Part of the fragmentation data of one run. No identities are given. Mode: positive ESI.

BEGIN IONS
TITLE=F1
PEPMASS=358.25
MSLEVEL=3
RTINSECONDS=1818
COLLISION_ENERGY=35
147.150 6
212.253 3
244.214 32
322.333 2
323.299 8
324.140 4
330.325 3
340.269 100
341.157 31
END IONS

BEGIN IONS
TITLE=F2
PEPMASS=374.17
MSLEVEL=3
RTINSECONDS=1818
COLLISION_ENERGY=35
199.045 20
227.034 100
259.141 11
277.118 7
356.256 14
END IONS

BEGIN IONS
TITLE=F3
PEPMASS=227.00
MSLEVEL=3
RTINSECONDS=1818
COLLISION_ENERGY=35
69.807 18
199.113 100
END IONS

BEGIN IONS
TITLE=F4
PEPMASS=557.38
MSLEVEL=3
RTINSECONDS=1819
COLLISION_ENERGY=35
226.245 5
305.347 8
332.216 16
379.202 3
406.307 2
411.208 3
424.295 6
429.288 100
442.355 4
452.320 4
460.380 7
470.395 7
521.510 3
539.413 81
540.488 13
END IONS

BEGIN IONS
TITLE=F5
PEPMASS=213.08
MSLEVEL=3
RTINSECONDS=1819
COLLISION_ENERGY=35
185.180 100
END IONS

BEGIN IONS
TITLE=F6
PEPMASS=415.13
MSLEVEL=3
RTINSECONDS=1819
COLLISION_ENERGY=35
229.018 2
247.163 21
284.112 11
351.525 2
369.108 45
387.371 4
397.204 100
END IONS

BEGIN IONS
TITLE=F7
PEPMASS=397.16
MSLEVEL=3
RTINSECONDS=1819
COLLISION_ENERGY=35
151.151 3
183.046 3
229.055 8
351.114 55
351.731 4
369.183 100
378.493 3
379.168 37
END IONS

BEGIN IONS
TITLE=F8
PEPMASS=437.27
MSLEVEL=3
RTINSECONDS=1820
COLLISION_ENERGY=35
137.907 5
225.049 83
239.501 6
243.091 100
253.107 2
322.237 4
332.266 31
340.191 18
350.296 14
401.301 4
419.290 80
END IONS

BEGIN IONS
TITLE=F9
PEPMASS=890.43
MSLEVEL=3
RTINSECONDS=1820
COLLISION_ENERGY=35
373.314 6
375.367 11
401.361 29
419.326 46
437.330 88
454.314 37
518.200 16
536.451 13
544.278 8
551.355 7
569.357 10
599.611 4
623.613 7
629.396 12
648.112 11
656.468 16
666.404 8
690.090 13
711.534 4
752.261 4
757.363 17
785.648 48
803.190 26
813.422 5
828.303 7
846.688 21
854.613 16
862.297 20
872.519 100
END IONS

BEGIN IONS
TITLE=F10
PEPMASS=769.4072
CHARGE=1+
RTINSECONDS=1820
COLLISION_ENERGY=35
557.336 100
END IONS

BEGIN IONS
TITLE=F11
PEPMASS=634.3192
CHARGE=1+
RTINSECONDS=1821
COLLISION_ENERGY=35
227.134 5
244.130 100
277.077 2
306.040 2
324.162 4
340.214 11
341.221 12
358.158 48
391.211 15
403.151 3
471.351 3
488.451 8
521.269 2
532.233 23
616.476 11
617.328 31
END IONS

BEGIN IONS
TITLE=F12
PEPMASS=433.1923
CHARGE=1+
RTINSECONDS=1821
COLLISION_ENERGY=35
247.190 19
284.159 15
301.156 2
302.167 21
369.102 40
387.263 5
397.086 58
415.137 100
END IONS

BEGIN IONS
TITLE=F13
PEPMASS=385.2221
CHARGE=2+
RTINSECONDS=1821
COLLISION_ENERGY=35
185.059 13
213.041 20
376.204 9
429.191 4
527.105 2
539.356 5
557.360 100
558.455 6
664.542 6
670.469 3
END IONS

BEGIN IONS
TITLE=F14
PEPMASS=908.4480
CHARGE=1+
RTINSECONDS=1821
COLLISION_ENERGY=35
332.186 3
337.217 2
355.108 2
419.326 7
437.322 100
472.242 4
536.475 3
704.305 2
765.474 3
803.489 21
872.506 8
890.436 47
891.378 3
END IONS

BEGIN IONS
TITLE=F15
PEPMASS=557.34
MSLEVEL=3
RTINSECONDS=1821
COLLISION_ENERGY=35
195.010 6
212.148 3
226.106 14
230.075 2
240.116 7
241.093 8
258.143 5
305.249 10
323.304 20
327.271 7
328.222 19
345.230 42
346.146 4
355.195 15
363.192 4
424.315 12
442.309 8
443.365 4
452.279 100
460.269 91
470.226 30
495.539 2
539.352 62
END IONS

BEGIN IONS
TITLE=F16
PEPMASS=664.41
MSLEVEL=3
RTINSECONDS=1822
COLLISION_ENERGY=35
311.354 5
312.174 4
323.392 19
325.217 12
337.374 13
340.437 4
353.937 4
389.241 4
433.969 5
440.316 7
452.251 54
453.322 6
500.252 14
519.248 7
537.474 7
548.406 11
551.794 6
565.434 71
566.985 5
567.631 8
619.375 5
636.584 100
646.702 46
647.638 11
END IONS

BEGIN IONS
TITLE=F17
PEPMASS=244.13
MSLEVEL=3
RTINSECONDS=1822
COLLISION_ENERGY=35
129.994 15
147.017 94
198.148 4
226.135 13
227.155 100
END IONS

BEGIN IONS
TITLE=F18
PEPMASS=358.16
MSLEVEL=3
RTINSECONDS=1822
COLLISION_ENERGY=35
129.962 3
147.022 9
184.035 3
212.097 5
244.132 25
323.155 3
324.292 6
340.242 100
341.174 44
END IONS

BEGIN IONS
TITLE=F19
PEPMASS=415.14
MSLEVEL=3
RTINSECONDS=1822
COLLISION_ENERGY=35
247.027 26
284.178 9
351.187 3
352.217 2
369.144 51
379.081 4
387.324 4
397.189 100
END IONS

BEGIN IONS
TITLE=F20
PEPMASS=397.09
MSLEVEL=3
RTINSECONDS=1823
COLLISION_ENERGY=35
169.251 2
171.181 4
193.183 3
201.217 7
229.049 13
291.377 4
351.249 70
369.119 100
379.079 33
END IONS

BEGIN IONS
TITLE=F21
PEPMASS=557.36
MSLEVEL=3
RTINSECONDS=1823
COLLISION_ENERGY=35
226.151 6
235.163 2
305.224 5
332.290 16
345.395 3
363.117 2
379.320 3
411.546 2
424.311 8
429.218 100
442.395 4
452.216 7
460.226 3
470.355 10
521.420 3
539.370 93
540.478 8
END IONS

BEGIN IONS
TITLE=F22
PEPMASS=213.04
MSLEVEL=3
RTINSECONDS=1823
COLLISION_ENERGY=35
185.020 100
END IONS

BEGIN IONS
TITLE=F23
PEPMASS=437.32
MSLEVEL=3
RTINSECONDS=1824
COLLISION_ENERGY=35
137.842 3
179.073 5
194.822 3
225.187 91
243.160 97
322.149 4
332.226 49
340.301 17
350.216 7
419.311 100
END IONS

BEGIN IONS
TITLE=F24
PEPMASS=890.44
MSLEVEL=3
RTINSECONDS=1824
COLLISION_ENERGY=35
304.199 9
308.740 5
322.449 2
350.431 4
373.224 3
401.221 7
419.342 82
437.274 63
518.357 15
534.364 5
551.356 6
558.211 4
600.127 9
711.367 12
747.441 4
768.366 9
785.602 48
790.218 6
803.622 22
828.516 8
854.148 10
872.580 100
873.389 4
END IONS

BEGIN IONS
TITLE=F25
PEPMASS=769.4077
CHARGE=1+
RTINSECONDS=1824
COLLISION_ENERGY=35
557.360 100
664.484 2
END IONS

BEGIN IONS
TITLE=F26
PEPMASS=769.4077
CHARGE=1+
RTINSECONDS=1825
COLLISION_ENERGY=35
557.376 100
558.310 68
665.431 2
END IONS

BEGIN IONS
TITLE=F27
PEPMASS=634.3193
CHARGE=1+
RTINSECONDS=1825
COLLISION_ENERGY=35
227.107 3
244.121 100
277.141 3
324.278 5
340.185 11
341.172 13
358.245 48
391.130 14
403.196 4
471.419 4
488.393 7
518.406 4
521.135 3
532.281 22
535.334 3
599.440 4
615.336 7
616.523 15
617.416 31
624.520 2
END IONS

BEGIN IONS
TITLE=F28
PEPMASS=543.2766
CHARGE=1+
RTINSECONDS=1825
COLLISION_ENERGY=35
245.073 100
282.114 3
299.209 19
358.175 4
372.298 9
425.315 3
435.442 2
453.374 8
454.226 2
524.230 4
525.360 6
533.588 4
534.386 2
END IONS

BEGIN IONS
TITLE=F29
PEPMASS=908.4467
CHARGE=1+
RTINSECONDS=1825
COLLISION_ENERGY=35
332.340 3
340.294 3
419.228 7
437.228 100
472.076 3
536.347 8
704.507 2
765.442 5
803.492 21
872.513 7
890.433 47
891.574 3
END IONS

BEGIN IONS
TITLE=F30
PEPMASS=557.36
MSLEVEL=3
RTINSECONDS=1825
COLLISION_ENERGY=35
195.008 4
212.144 3
226.142 10
240.089 7
241.140 8
258.137 7
305.205 11
310.211 3
323.273 19
327.352 5
328.232 17
341.327 2
345.201 41
346.227 4
355.255 17
363.194 4
424.277 13
442.225 7
443.294 6
452.271 100
460.236 89
470.359 32
488.207 2
495.416 3
521.206 3
539.306 59
540.360 3
END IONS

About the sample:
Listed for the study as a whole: food metagenome, blank sample
Mass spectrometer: LTQ-FT (Thermo Fisher Scientific)
Run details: food: Natto; organism: food metagenome
Title: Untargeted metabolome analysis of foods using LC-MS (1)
